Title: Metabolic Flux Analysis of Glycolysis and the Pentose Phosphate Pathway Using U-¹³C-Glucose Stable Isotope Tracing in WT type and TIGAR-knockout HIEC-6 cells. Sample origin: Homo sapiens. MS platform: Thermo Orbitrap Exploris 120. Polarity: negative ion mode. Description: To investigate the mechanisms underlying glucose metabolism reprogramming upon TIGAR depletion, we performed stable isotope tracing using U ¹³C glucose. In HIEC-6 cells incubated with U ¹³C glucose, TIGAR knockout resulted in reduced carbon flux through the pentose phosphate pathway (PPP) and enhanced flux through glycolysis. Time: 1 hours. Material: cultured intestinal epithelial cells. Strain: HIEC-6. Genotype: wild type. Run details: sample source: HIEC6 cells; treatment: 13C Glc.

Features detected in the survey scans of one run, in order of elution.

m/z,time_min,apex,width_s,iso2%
158.9392,1.46,1.4e6,2,-
110.9757,1.46,1.8e5,1,-
168.9894,1.46,1.0e6,4,-
159.9392,1.47,3.5e5,2,-
143.9914,1.47,1.9e5,20,-
194.9058,1.47,1.5e6,4,-
119.9470,1.47,3.0e5,2,-
110.9758,1.47,2.3e5,2,-
192.0666,1.47,2.1e5,1,-
101.0608,1.48,2.8e5,5,-
83.0251,1.48,1.7e5,4,-
119.9470,1.49,3.1e5,2,-
305.0231,1.49,2.1e5,20,-
217.0030,1.50,4.4e5,47,-
116.9725,1.50,2.4e5,2,-
271.9404,1.50,2.7e5,27,-
235.9737,1.50,1.6e6,4,-
118.9269,1.50,1.7e5,1,-
234.9915,1.51,3.1e5,3,-
114.9341,1.51,3.6e5,4,-
143.9914,1.51,2.3e5,5,-
201.0255,1.52,2.8e5,31,-
141.0169,1.52,1.5e6,4,-
119.9470,1.52,3.0e5,3,-
211.9292,1.52,1.7e5,26,-
229.9298,1.53,2.6e5,62,-
118.9269,1.53,1.7e5,1,-
235.9736,1.54,1.7e6,3,-
194.9058,1.54,1.4e6,1,-
234.9758,1.54,1.3e6,6,-
159.9392,1.54,3.9e5,5,-
135.8948,1.54,2.2e5,5,-
209.0455,1.54,7.6e5,4,-
172.9579,1.55,2.0e5,6,-
112.0517,1.55,2.7e5,14,-
208.1190,1.56,5.7e5,3,-
158.9391,1.56,1.3e6,2,-
144.8664,1.57,3.5e5,1,-
190.8593,1.57,3.3e5,1,-
146.8634,1.57,2.2e5,1,-
